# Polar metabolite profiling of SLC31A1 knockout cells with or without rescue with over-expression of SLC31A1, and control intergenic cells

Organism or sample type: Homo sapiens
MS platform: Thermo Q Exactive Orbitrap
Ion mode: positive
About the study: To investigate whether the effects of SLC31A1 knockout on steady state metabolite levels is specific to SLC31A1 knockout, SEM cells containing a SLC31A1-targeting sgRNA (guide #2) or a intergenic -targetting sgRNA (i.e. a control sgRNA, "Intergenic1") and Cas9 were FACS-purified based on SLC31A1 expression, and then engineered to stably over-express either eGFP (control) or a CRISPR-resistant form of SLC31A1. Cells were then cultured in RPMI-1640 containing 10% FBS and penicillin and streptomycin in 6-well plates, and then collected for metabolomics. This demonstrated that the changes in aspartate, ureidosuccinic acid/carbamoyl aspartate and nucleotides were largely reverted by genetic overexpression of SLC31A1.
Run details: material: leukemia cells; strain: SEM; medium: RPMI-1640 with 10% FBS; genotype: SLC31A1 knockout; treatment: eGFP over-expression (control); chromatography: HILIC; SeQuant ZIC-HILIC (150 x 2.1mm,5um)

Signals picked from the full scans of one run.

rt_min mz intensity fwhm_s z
8.11 204.123 1.6e6 13 -
8.11 140.082 1.5e6 21 -
8.11 123.040 1.3e6 72 -
8.11 185.092 1.2e6 6 -
8.11 213.123 1.1e6 42 -
8.11 165.055 1.1e6 6 -
8.11 184.073 1.1e6 6 -
8.11 136.087 1.0e6 6 -
8.11 137.082 9.4e5 11 -
8.11 241.155 8.9e5 6 -
8.11 126.103 8.7e5 8 -
8.11 188.092 7.8e5 8 -
8.11 131.081 7.5e5 6 -
8.11 127.087 6.8e5 6 -
8.11 139.098 6.5e5 8 -
8.11 207.124 6.5e5 48 -
8.11 215.103 6.1e5 6 -
8.11 174.085 5.8e5 5 -
8.11 138.066 5.7e5 6 -
8.11 165.113 5.7e5 6 -
8.11 150.058 5.6e5 6 -
8.11 125.082 5.3e5 6 -
8.11 196.108 4.8e5 6 -
8.11 294.054 4.6e5 83 -
8.11 221.113 4.6e5 32 -
8.11 149.082 4.4e5 6 -
8.11 220.119 4.2e5 10 -
8.11 130.097 4.0e5 6 -
8.11 148.087 4.0e5 6 -
8.11 169.097 4.0e5 18 -
8.11 240.098 3.9e5 26 -
8.11 164.092 3.7e5 5 -
8.11 129.102 3.6e5 11 -
8.11 128.954 3.4e5 8 -
8.11 272.125 3.3e5 19 -
8.11 195.088 3.3e5 11 -
8.11 211.119 3.2e5 11 -
8.11 261.121 3.1e5 35 -
8.11 224.103 2.9e5 5 -
8.11 241.118 2.8e5 14 -
8.11 107.060 2.8e5 84 -
8.11 239.114 2.7e5 24 -
8.11 241.129 2.5e5 16 -
8.11 180.077 2.4e5 35 -
8.11 227.114 2.3e5 11 -
8.11 255.145 2.3e5 16 -
8.11 248.124 2.3e5 19 -
8.11 155.118 2.1e5 57 -
8.11 211.108 2.1e5 14 -
8.11 85.076 2.0e5 42 -
8.11 140.107 1.9e5 14 -
8.11 150.066 1.9e5 14 -
8.14 148.097 1.7e6 19 1
8.14 130.086 6.1e5 18 -
8.14 362.086 3.5e5 11 -
8.14 255.109 3.0e5 48 -
8.14 279.159 2.2e5 70 -
8.14 386.011 2.0e5 10 -
8.17 222.097 5.5e5 14 -
8.17 172.060 2.4e5 42 -
8.19 161.056 9.2e5 10 -
8.19 186.087 5.5e5 43 -
8.19 166.061 4.2e5 26 -
8.19 355.234 3.1e5 14 -
8.19 192.077 2.2e5 16 -
8.19 233.150 1.9e5 24 -
8.22 244.129 2.0e6 16 1
8.22 212.102 1.2e6 19 -
8.22 147.022 5.1e5 34 -
8.22 233.915 4.1e5 54 -
8.22 178.123 3.0e5 88 -
8.22 141.029 2.7e5 22 -
8.22 167.053 2.3e5 16 -
8.25 236.150 1.3e6 19 2
8.25 171.064 1.1e6 13 -
8.25 188.035 6.1e5 13 -
8.25 106.082 4.3e5 10 -
8.25 209.003 3.9e5 24 -
8.25 203.055 3.8e5 22 -
8.25 74.024 2.9e5 18 -
8.25 184.181 2.4e5 70 -
8.25 379.031 2.0e5 30 -
8.25 171.070 2.0e5 11 -
8.25 75.026 1.9e5 11 -
8.27 154.043 2.1e6 14 -
8.27 174.063 1.1e6 13 -
8.27 269.077 4.6e5 21 -
8.27 194.049 4.2e5 14 -
8.27 247.079 3.9e5 18 -
8.27 303.137 2.7e5 24 -
8.27 287.135 2.6e5 29 -
8.27 103.956 2.4e5 54 -
8.27 77.027 2.3e5 14 -
8.27 107.065 1.8e5 8 -
8.30 306.130 2.0e6 18 1
8.30 286.103 7.6e5 33 -
8.30 184.064 5.4e5 18 -
8.30 247.030 3.8e5 10 -
8.30 106.090 3.7e5 19 -
8.30 306.044 3.3e5 11 -
